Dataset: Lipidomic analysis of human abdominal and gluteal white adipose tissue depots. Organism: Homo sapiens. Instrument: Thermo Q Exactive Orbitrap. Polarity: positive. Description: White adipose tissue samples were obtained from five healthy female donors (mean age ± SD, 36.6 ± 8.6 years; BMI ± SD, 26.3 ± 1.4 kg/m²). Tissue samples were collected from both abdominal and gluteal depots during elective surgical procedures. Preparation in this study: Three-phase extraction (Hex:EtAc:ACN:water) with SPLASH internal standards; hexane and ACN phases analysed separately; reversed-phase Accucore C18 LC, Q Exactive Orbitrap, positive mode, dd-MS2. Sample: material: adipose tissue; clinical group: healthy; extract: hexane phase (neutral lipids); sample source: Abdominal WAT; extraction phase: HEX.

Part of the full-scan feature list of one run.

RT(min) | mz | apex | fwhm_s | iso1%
0.27 | 272.1860 | 2.7e4 | 27 | -
0.27 | 754.6197 | 2.6e4 | 24 | -
0.37 | 684.5749 | 2.7e4 | 21 | -
0.41 | 263.1647 | 3.2e4 | 24 | -
0.41 | 577.8636 | 3.2e4 | 16 | -
0.45 | 261.0927 | 3.5e4 | 21 | -
0.45 | 302.1969 | 2.9e4 | 19 | -
0.50 | 852.7968 | 3.1e4 | 16 | -
0.50 | 560.4169 | 3.0e4 | 19 | -
0.54 | 602.9315 | 3.8e4 | 13 | -
0.54 | 266.1731 | 3.0e4 | 19 | -
0.54 | 689.4937 | 3.0e4 | 24 | -
0.54 | 331.0026 | 2.8e4 | 19 | -
0.59 | 374.2541 | 2.9e4 | 21 | -
0.72 | 696.4393 | 1.7e5 | 8 | -
0.76 | 520.3336 | 7.1e5 | 11 | -
0.76 | 316.2123 | 5.9e5 | 8 | -
0.76 | 564.3598 | 4.1e5 | 8 | -
0.76 | 430.9146 | 3.4e5 | 11 | -
0.76 | 362.9267 | 2.5e5 | 13 | -
0.76 | 608.3866 | 2.4e5 | 11 | -
0.76 | 652.4129 | 1.6e5 | 11 | -
0.76 | 423.2753 | 6.3e4 | 24 | -
0.81 | 284.2072 | 1.6e6 | 8 | -
0.81 | 476.3074 | 1.4e6 | 11 | -
0.81 | 284.1877 | 4.5e5 | 8 | -
0.81 | 328.2131 | 2.4e5 | 19 | -
0.81 | 492.8853 | 1.4e5 | 13 | -
0.81 | 330.2278 | 1.3e5 | 27 | -
0.81 | 300.8959 | 1.2e5 | 35 | -
0.81 | 368.8834 | 8.7e4 | 21 | -
0.85 | 402.2706 | 1.7e6 | 8 | -
0.85 | 270.1916 | 1.6e6 | 11 | -
0.85 | 342.2128 | 1.4e6 | 11 | 16
0.85 | 298.1865 | 1.2e6 | 11 | 11
0.85 | 262.2190 | 1.2e6 | 8 | -
0.85 | 386.2391 | 1.1e6 | 11 | -
0.85 | 312.2021 | 8.3e5 | 8 | -
0.85 | 251.1760 | 8.2e5 | 11 | -
0.85 | 341.2289 | 6.6e5 | 11 | -
0.85 | 328.2335 | 5.9e5 | 11 | -
0.85 | 356.2284 | 5.8e5 | 8 | -
0.85 | 430.2656 | 4.1e5 | 11 | -
0.85 | 298.2229 | 3.5e5 | 8 | -
0.85 | 372.2597 | 2.9e5 | 11 | -
0.85 | 261.2224 | 2.6e5 | 16 | -
0.85 | 273.1307 | 1.5e5 | 8 | -
0.90 | 268.2123 | 9.5e5 | 11 | -
0.90 | 252.2174 | 6.9e5 | 8 | -
0.90 | 255.1574 | 5.3e5 | 11 | -
0.90 | 299.1107 | 4.3e5 | 11 | -
0.90 | 309.2276 | 4.2e5 | 11 | -
0.90 | 273.1677 | 3.8e5 | 16 | -
0.90 | 295.2122 | 3.2e5 | 8 | -
0.90 | 293.1964 | 1.9e5 | 19 | -
0.90 | 306.2433 | 1.1e5 | 27 | -
0.90 | 310.2230 | 9.8e4 | 11 | -
0.94 | 291.2534 | 1.7e5 | 24 | -
0.94 | 368.2644 | 1.1e5 | 16 | -
0.94 | 255.9446 | 7.7e4 | 22 | -
0.99 | 262.1290 | 1.0e6 | 11 | -
0.99 | 474.3074 | 2.5e5 | 14 | -
0.99 | 308.1708 | 1.9e5 | 11 | -
0.99 | 279.0937 | 1.1e5 | 16 | -
0.99 | 304.1764 | 9.8e4 | 14 | -
0.99 | 251.1646 | 9.6e4 | 22 | -
0.99 | 313.2009 | 7.2e4 | 27 | -
0.99 | 400.1821 | 6.3e4 | 11 | -
0.99 | 313.1642 | 6.3e4 | 29 | -
0.99 | 316.2488 | 5.6e4 | 29 | -
0.99 | 263.1648 | 5.2e4 | 82 | -
0.99 | 640.5869 | 4.2e4 | 21 | -
1.03 | 318.2814 | 1.6e6 | 8 | 20
1.03 | 300.2902 | 1.5e6 | 13 | 19
1.03 | 318.3007 | 1.2e6 | 8 | -
1.03 | 641.4676 | 1.1e6 | 11 | -
1.03 | 304.3003 | 9.2e5 | 11 | 20
1.03 | 357.1476 | 6.8e5 | 11 | -
1.03 | 376.3064 | 6.6e5 | 11 | 31
1.03 | 414.2857 | 6.0e5 | 8 | -
1.03 | 371.1633 | 5.7e5 | 13 | -
1.03 | 311.1857 | 3.7e5 | 11 | -
1.03 | 341.1964 | 3.5e5 | 11 | -
1.03 | 354.2283 | 3.2e5 | 13 | -
1.03 | 460.2708 | 3.2e5 | 16 | -
1.03 | 343.2959 | 3.1e5 | 8 | -
1.03 | 468.3907 | 3.0e5 | 16 | 31
1.03 | 258.2796 | 2.8e5 | 8 | -
1.03 | 371.3273 | 2.7e5 | 8 | -
1.03 | 415.2122 | 2.6e5 | 8 | -
1.03 | 329.0056 | 2.6e5 | 11 | -
1.03 | 271.1889 | 2.6e5 | 13 | -
1.03 | 356.2436 | 2.5e5 | 11 | -
1.03 | 285.1336 | 2.4e5 | 11 | -
1.03 | 686.4968 | 2.3e5 | 8 | -
1.03 | 682.3638 | 2.3e5 | 11 | -
1.03 | 343.1318 | 2.2e5 | 8 | -
1.03 | 267.1234 | 2.2e5 | 11 | -
1.03 | 288.2538 | 2.1e5 | 13 | -
1.03 | 385.1789 | 2.1e5 | 11 | -
